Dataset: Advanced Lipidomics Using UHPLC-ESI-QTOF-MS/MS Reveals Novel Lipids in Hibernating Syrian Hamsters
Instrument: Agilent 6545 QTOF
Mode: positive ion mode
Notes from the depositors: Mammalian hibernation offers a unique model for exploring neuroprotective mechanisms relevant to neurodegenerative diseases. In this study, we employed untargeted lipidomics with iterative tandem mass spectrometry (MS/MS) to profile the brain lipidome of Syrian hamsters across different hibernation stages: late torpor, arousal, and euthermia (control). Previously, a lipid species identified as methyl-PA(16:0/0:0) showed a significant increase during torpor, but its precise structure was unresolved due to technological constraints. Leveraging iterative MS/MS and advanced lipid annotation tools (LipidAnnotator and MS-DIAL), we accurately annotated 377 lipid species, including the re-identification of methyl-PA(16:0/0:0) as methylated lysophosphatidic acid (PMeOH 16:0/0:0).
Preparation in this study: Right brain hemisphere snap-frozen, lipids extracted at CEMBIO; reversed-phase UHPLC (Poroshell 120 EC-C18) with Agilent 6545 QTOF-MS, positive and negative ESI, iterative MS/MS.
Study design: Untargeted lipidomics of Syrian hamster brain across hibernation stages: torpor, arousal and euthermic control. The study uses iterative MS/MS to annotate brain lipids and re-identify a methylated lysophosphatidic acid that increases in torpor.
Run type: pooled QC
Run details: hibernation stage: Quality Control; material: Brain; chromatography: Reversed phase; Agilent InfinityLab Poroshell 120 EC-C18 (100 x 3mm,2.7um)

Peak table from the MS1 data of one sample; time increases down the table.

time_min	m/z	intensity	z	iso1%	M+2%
7.77	785.643	8.2e3	-	-	-
7.77	726.588	6.8e3	-	-	-
7.77	772.629	2.4e3	1	43	-
7.77	870.597	1.0e3	-	-	-
7.77	899.646	1.0e3	-	-	-
7.77	880.582	9.9e2	1	62	-
7.77	781.051	9.5e2	-	-	-
7.77	896.549	8.4e2	-	-	-
7.77	900.496	8.0e2	-	-	-
7.77	734.470	7.9e2	-	-	-
7.77	1235.278	7.4e2	-	-	-
7.78	886.554	7.6e3	1	47	-
7.78	1586.112	3.0e3	1	82	52
7.78	1540.130	2.7e3	1	90	42
7.78	779.546	2.7e3	2	117	-
7.78	856.506	2.2e3	1	58	-
7.78	754.618	2.1e3	1	47	-
7.78	712.489	1.7e3	-	-	-
7.78	1536.096	1.5e3	1	78	-
7.78	950.510	1.3e3	1	53	-
7.78	708.577	1.3e3	-	-	-
7.78	600.324	1.1e3	-	-	-
7.78	856.653	1.1e3	-	-	-
7.78	992.498	1.1e3	1	78	-
7.78	1530.128	9.8e2	1	96	-
7.78	924.507	7.7e2	-	-	-
7.78	898.525	7.3e2	2	100	-
7.80	889.529	4.6e3	1	63	18
7.80	912.549	4.6e3	1	41	16
7.80	540.303	2.6e3	1	33	-
7.80	844.542	1.8e3	1	56	-
7.80	680.521	1.2e3	-	-	-
7.80	1594.085	1.1e3	1	88	-
7.80	795.616	8.8e2	-	-	-
7.80	864.511	8.3e2	-	-	-
7.80	815.550	8.0e2	-	-	-
7.82	793.053	1.0e3	-	-	-
7.82	1522.082	9.6e2	1	90	-
7.82	551.504	8.5e2	-	-	-
7.83	748.528	6.7e3	1	41	11
7.83	798.645	4.7e3	1	57	18
7.83	1572.099	2.8e3	1	97	55
7.83	911.553	1.1e3	-	-	-
7.83	1616.065	1.1e3	1	89	-
7.83	713.494	8.2e2	-	-	-
7.85	721.550	4.7e3	1	41	-
7.85	780.634	4.4e3	1	50	-
7.85	620.572	3.2e3	1	48	-
7.85	820.628	2.8e3	1	51	-
7.85	942.493	9.7e2	1	60	-
7.85	584.497	7.4e2	-	-	-
7.87	797.580	2.4e3	-	-	-
7.87	828.493	1.5e3	1	45	-
7.87	768.550	1.5e3	1	48	-
7.87	922.565	1.4e3	1	65	-
7.87	876.491	1.2e3	1	47	107
7.87	806.493	1.1e3	-	-	-
7.88	727.584	4.0e3	1	43	-
7.88	826.606	3.2e3	1	59	17
7.88	1580.069	1.1e3	1	97	52
7.88	779.606	9.5e2	-	-	-
7.88	932.493	7.6e2	-	-	-
7.88	919.482	7.2e2	-	-	-
7.90	916.505	2.3e3	1	60	-
7.90	683.521	9.2e2	-	-	-
7.92	1022.448	1.3e3	1	58	-
7.93	605.454	1.5e3	1	38	-
7.93	629.550	1.1e3	1	52	-
7.93	654.601	9.4e2	-	-	-
7.95	522.597	5.2e3	1	42	-
7.95	582.557	1.9e3	1	41	-
7.95	196.181	7.8e2	-	-	-
7.97	547.399	1.4e3	1	45	-
7.98	912.570	2.0e3	1	61	-
7.98	749.614	1.8e3	1	45	-
7.98	1530.053	9.6e2	1	89	-
7.98	926.508	7.7e2	1	74	-
8.00	796.525	7.5e3	1	48	-
8.00	846.541	4.3e3	1	49	-
8.00	865.528	2.8e3	1	72	25
8.00	1548.098	2.1e3	1	80	55
8.00	1566.144	1.9e3	1	91	55
8.00	915.544	1.9e3	1	54	-
8.00	778.477	1.6e3	1	63	-
8.00	938.563	1.5e3	1	46	-
8.00	806.062	1.3e3	-	-	-
8.00	880.581	9.3e2	-	-	-
8.00	1592.064	8.2e2	1	125	-
8.00	840.513	7.6e2	1	83	-
8.02	858.600	6.8e3	1	53	-
8.02	1480.035	4.2e3	1	84	42
8.02	1498.083	3.6e3	1	87	43
8.02	888.547	2.8e3	1	52	-
8.02	916.652	2.4e3	-	-	-
8.02	1516.129	1.8e3	1	92	59
8.02	1542.046	1.4e3	1	107	50
8.02	1520.067	1.3e3	1	95	-
8.02	1523.998	1.2e3	1	109	-
8.02	1545.984	1.0e3	1	97	-
8.02	869.465	9.8e2	-	-	-
